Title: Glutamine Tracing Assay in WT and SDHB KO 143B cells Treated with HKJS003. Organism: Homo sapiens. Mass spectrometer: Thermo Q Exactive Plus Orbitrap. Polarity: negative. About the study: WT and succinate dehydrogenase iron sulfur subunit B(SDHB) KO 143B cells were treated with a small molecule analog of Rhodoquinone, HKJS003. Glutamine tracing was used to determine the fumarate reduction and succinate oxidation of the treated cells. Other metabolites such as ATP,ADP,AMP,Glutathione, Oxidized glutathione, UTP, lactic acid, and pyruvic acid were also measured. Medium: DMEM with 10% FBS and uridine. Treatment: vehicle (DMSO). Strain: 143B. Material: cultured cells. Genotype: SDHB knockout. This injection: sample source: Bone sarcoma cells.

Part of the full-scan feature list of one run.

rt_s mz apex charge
517 632.269 1.6e5 1
517 143.045 1.5e5 -
517 155.541 1.2e5 -
517 177.033 1.1e5 -
517 141.091 9.4e4 -
517 291.084 8.5e4 -
517 617.169 7.6e4 -
517 159.102 6.6e4 -
517 119.034 6.0e4 -
518 619.176 3.5e5 -
518 623.270 2.2e5 -
518 624.268 1.5e5 -
518 651.301 1.0e5 -
518 652.300 9.4e4 1
518 604.238 8.5e4 -
518 647.172 7.6e4 -
518 609.254 7.1e4 -
518 616.170 6.1e4 -
518 662.143 5.8e4 -
519 153.066 4.3e5 -
519 277.106 4.3e5 -
519 334.072 2.2e5 1
519 618.253 2.2e5 1
519 155.042 2.2e5 -
519 637.286 1.9e5 1
519 152.534 1.6e5 -
519 614.160 1.3e5 1
519 293.083 1.2e5 -
519 259.095 9.6e4 -
519 275.099 9.5e4 1
519 76.519 8.4e4 -
519 78.023 5.8e4 -
519 349.049 5.2e4 -
519 610.252 5.6e4 1
520 105.031 4.3e5 -
520 146.035 3.2e5 -
520 184.062 3.1e5 -
520 152.052 2.9e5 -
520 161.082 1.8e5 -
520 135.030 1.7e5 -
520 96.055 1.4e5 -
520 239.105 1.4e5 -
520 232.084 1.3e5 -
520 329.055 1.3e5 -
520 343.083 1.2e5 -
520 160.007 1.2e5 -
520 224.094 1.2e5 -
520 223.073 8.6e4 -
520 294.111 7.4e4 -
520 272.082 5.8e4 -
520 223.028 5.4e4 -
520 543.115 5.3e4 -
520 311.914 5.3e4 -
520 315.082 5.2e4 -
522 149.046 4.3e5 -
522 172.062 4.1e5 -
522 198.078 4.0e5 -
522 189.078 3.9e5 -
522 160.051 3.8e5 -
522 144.056 3.8e5 -
522 162.066 3.8e5 -
522 93.008 3.7e5 -
522 187.062 3.6e5 -
522 177.077 3.6e5 -
522 119.024 2.8e5 -
522 135.055 2.8e5 -
522 146.071 2.7e5 -
522 137.035 2.4e5 -
522 216.089 2.3e5 -
522 183.067 2.2e5 -
522 210.078 2.2e5 -
522 173.082 2.1e5 -
522 174.066 2.0e5 -
522 164.046 2.0e5 -
522 120.019 2.0e5 -
522 205.073 1.9e5 -
522 214.073 1.9e5 -
522 116.024 1.8e5 -
522 94.029 1.7e5 -
522 72.008 1.6e5 -
522 338.067 1.6e5 -
522 243.100 1.5e5 -
522 273.086 1.5e5 -
522 119.029 1.3e5 -
522 254.078 1.2e5 -
522 229.084 1.2e5 -
522 139.050 1.2e5 -
522 159.030 9.7e4 -
522 323.169 7.6e4 -
522 227.105 7.3e4 -
522 327.190 7.2e4 -
522 389.098 7.1e4 -
522 289.070 7.0e4 -
522 524.142 5.8e4 -
522 312.269 5.3e4 -
522 521.133 2.9e5 1
522 526.150 2.7e5 -
522 527.147 1.7e5 1
522 320.098 1.2e5 -
522 344.080 5.3e4 -
523 174.032 3.2e5 -
523 75.020 2.7e5 -
523 110.984 2.1e5 -
523 97.110 1.4e5 -
523 265.148 1.4e5 -
523 324.105 1.2e5 -
523 199.133 1.0e5 -
523 141.091 1.0e5 -
523 323.109 1.0e5 -
523 355.033 8.2e4 -
523 282.111 7.8e4 -
523 494.160 7.2e4 -
523 360.050 6.0e4 -
523 316.078 5.4e4 -
523 275.093 5.1e4 -
523 325.102 7.2e4 -
524 156.029 4.3e5 -
524 173.044 4.2e5 -
524 326.112 3.0e5 -
524 170.996 1.6e5 -
524 168.027 1.5e5 -
524 327.109 1.4e5 -
524 161.040 1.2e5 -
524 468.130 1.0e5 -
524 489.143 9.8e4 -
524 322.091 9.4e4 -
524 172.141 9.1e4 -
524 267.072 7.5e4 -
524 356.030 7.4e4 -
524 320.085 6.3e4 -
524 227.129 5.9e4 -
524 388.101 5.2e4 -
525 321.095 1.9e5 -
526 115.015 2.2e5 -
526 325.115 2.0e5 -
526 330.109 2.0e5 -
526 213.017 8.9e4 -
526 280.983 5.3e4 -
526 397.115 1.4e5 1
527 118.032 2.6e5 -
527 133.991 1.6e5 -
527 216.052 1.3e5 -
527 273.111 6.9e4 -
527 356.111 5.6e4 -
527 274.095 5.3e4 -
529 210.078 3.2e5 -
529 117.020 3.1e5 -
529 158.046 2.6e5 -
529 225.089 2.4e5 -
529 228.089 2.3e5 -
529 120.019 2.2e5 -
529 174.078 2.1e5 -
529 146.054 2.0e5 -
529 212.094 2.0e5 -
529 159.030 1.8e5 -
529 158.035 1.8e5 -
529 135.067 1.7e5 -
529 203.093 1.7e5 -
529 119.060 1.7e5 -
529 162.078 1.6e5 -
529 176.057 1.5e5 -
529 332.123 1.5e5 -
529 239.105 1.5e5 -
529 224.094 1.4e5 -
529 237.089 1.4e5 -
529 151.075 1.3e5 -
529 230.104 1.3e5 -
529 226.073 1.3e5 -
529 227.105 1.2e5 -
529 241.084 1.2e5 -
529 176.082 1.1e5 -
529 223.073 9.0e4 -
529 253.084 8.8e4 -
529 246.100 8.8e4 -
529 242.104 8.7e4 -
529 231.089 8.2e4 -
529 227.068 7.9e4 -
529 267.100 7.8e4 -
529 282.111 7.7e4 -
529 238.073 7.4e4 -
529 222.078 6.9e4 -
529 284.062 6.8e4 -
529 266.116 5.7e4 -
529 226.109 5.6e4 -
529 264.101 5.2e4 -
529 329.112 2.0e5 -
530 137.035 3.3e5 -
530 169.097 1.3e5 -
530 357.108 7.7e4 -
530 333.119 6.4e4 -
530 244.141 5.4e4 -
531 127.075 9.5e4 -
531 164.115 8.8e4 -
533 89.042 3.5e5 -
533 76.003 3.0e5 -
533 229.067 2.9e5 -
533 166.061 2.5e5 -
533 343.091 2.1e5 -
533 140.046 2.0e5 -
533 228.089 1.9e5 -
533 191.057 1.9e5 -
533 357.155 1.9e5 1
533 225.089 1.8e5 -
533 126.030 1.6e5 -
533 104.024 1.6e5 -
533 155.035 1.5e5 -
533 243.075 1.4e5 -
533 226.048 1.3e5 -
533 98.973 1.2e5 -
533 227.105 1.0e5 -
533 116.006 1.0e5 -
533 224.094 9.5e4 -
533 141.030 8.9e4 -
533 115.050 7.5e4 -
533 253.085 7.1e4 -
533 190.062 6.6e4 -
533 256.085 6.5e4 -
533 226.110 6.2e4 -
533 278.047 6.2e4 -
533 234.100 6.0e4 -
533 222.078 6.0e4 -
533 285.111 5.3e4 -
533 221.067 5.2e4 -
533 231.088 5.2e4 -
533 250.085 5.1e4 -
533 230.068 1.1e5 -
533 411.131 8.1e4 1
534 90.046 4.0e5 -
534 91.043 3.3e5 -
534 154.027 2.4e5 -
534 142.050 1.4e5 -
534 365.125 1.4e5 1
534 117.009 1.3e5 -
534 123.992 1.1e5 -
534 220.032 1.0e5 -
534 118.013 9.9e4 -
534 242.080 9.3e4 -
534 315.097 6.9e4 -
534 206.958 5.8e4 -
535 427.125 2.6e5 1
535 306.052 7.3e4 -
535 445.091 5.3e4 -
535 320.107 5.1e4 -
536 548.192 3.1e5 1
536 218.035 2.9e5 -
536 90.040 2.4e5 -
536 138.047 1.1e5 -
536 145.086 9.0e4 -
536 319.110 7.8e4 -
536 139.044 7.5e4 -
536 111.008 6.2e4 -
536 449.108 5.2e4 -
536 112.998 5.0e4 -
537 210.971 6.5e4 -
537 245.056 5.7e4 -
539 191.019 1.7e5 -
539 172.051 7.0e4 -
539 174.946 6.4e4 -
539 247.094 6.3e4 -
539 169.086 6.3e4 -
539 111.044 5.9e4 -
539 165.019 5.4e4 -
539 160.070 5.3e4 -
540 190.017 1.9e5 -
540 89.013 1.2e5 -
540 195.033 1.1e5 -
540 199.062 9.9e4 -
540 199.073 9.0e4 -
540 233.078 7.9e4 -
540 218.104 7.5e4 -
540 119.072 7.0e4 -
540 158.054 6.9e4 -
540 269.089 6.9e4 -
540 227.068 6.8e4 -
540 117.045 6.5e4 -
540 252.100 5.2e4 -
540 239.069 5.2e4 -
540 272.054 1.1e5 -
541 175.024 3.3e5 -
541 229.012 6.9e4 -
542 259.023 1.6e5 -
542 430.010 5.3e4 -
543 127.050 1.7e5 -
543 205.073 1.6e5 -
543 176.057 9.5e4 -
543 159.030 9.0e4 -
543 177.041 8.9e4 -
543 135.019 8.8e4 -
543 162.030 8.2e4 -
543 147.055 6.0e4 -
543 87.019 5.2e4 -
543 213.149 5.2e4 -
543 427.020 9.0e4 -
544 131.083 2.9e5 -
544 789.142 2.8e5 1
544 126.055 1.0e5 -
544 232.010 7.6e4 -
544 811.122 6.8e4 -
544 151.039 6.5e4 -
544 101.034 5.9e4 -
545 429.013 1.6e5 -
545 428.016 1.1e5 -
545 393.095 9.1e4 -
546 107.052 1.1e5 -
546 153.091 7.4e4 -
546 130.094 5.3e4 -
546 606.567 6.6e4 -
547 129.018 3.2e5 1
547 76.038 2.8e5 -
547 151.042 1.7e5 -
547 192.017 1.5e5 -
547 120.028 1.2e5 -
547 103.021 6.9e4 -
547 155.070 6.9e4 -
549 99.008 9.5e4 -
549 144.110 7.7e4 -
549 817.111 7.5e4 -
549 656.076 8.1e4 -
549 272.957 8.1e4 -
550 314.042 1.3e5 -
550 203.057 9.8e4 -
550 377.034 9.0e4 -
550 809.154 8.5e4 -
550 218.104 8.2e4 -
550 135.019 7.5e4 -
550 137.046 7.1e4 -
550 215.093 6.8e4 -
550 141.030 6.5e4 -
550 108.032 6.3e4 -
550 172.070 6.2e4 -
550 158.054 6.1e4 -
550 494.047 2.7e5 1
550 563.068 2.2e5 1
550 684.052 2.2e5 1
550 632.070 1.1e5 -
550 604.058 6.5e4 -
550 322.045 6.2e4 -
551 323.029 2.5e5 -
551 706.001 1.6e5 1
551 225.089 1.4e5 -
551 282.038 1.2e5 -
551 755.075 1.1e5 -
551 151.520 1.1e5 -
551 158.925 1.1e5 -
551 241.084 1.0e5 -
551 776.072 9.7e4 -
551 255.100 9.0e4 -
551 154.050 8.8e4 -
551 384.985 8.2e4 -
551 240.089 7.9e4 -
551 140.034 6.5e4 -
551 227.105 6.2e4 -
551 153.030 6.1e4 -
551 249.089 5.5e4 -
551 221.067 5.4e4 -
552 605.604 8.7e4 -
552 615.138 7.6e4 -
553 613.141 1.0e5 -
553 258.038 2.2e5 -
553 605.979 1.2e5 -
553 273.038 9.8e4 -
553 606.565 8.9e4 -
553 644.031 7.1e4 -
553 630.063 5.1e4 -
554 614.137 2.9e5 -
554 145.086 7.8e4 -
554 123.030 6.1e4 -
554 104.024 6.0e4 -
554 101.018 5.9e4 -
555 481.167 3.2e5 1
556 398.956 1.9e5 -
556 509.198 1.7e5 1
556 269.916 1.2e5 -
556 495.183 3.0e5 1
556 467.151 1.3e5 1
556 605.593 6.3e4 -
557 129.031 1.2e5 -
557 346.894 7.5e4 -
557 380.945 7.0e4 -
559 203.068 1.1e5 -
559 132.041 7.1e4 -
559 266.922 6.5e4 -
559 87.039 6.5e4 -
559 231.100 5.4e4 -
559 320.029 1.5e5 -
560 399.010 2.9e5 1
560 246.968 1.6e5 -
560 204.963 8.3e4 -
560 811.122 6.4e4 -
560 173.117 6.1e4 -
560 174.946 6.1e4 -
560 99.044 6.0e4 -
560 130.094 5.7e4 -
560 328.937 1.9e5 1
560 476.075 7.2e4 -
560 481.092 5.8e4 -
560 324.946 5.7e4 -
562 149.027 3.9e5 -
562 239.016 1.9e5 -
562 249.956 1.6e5 -
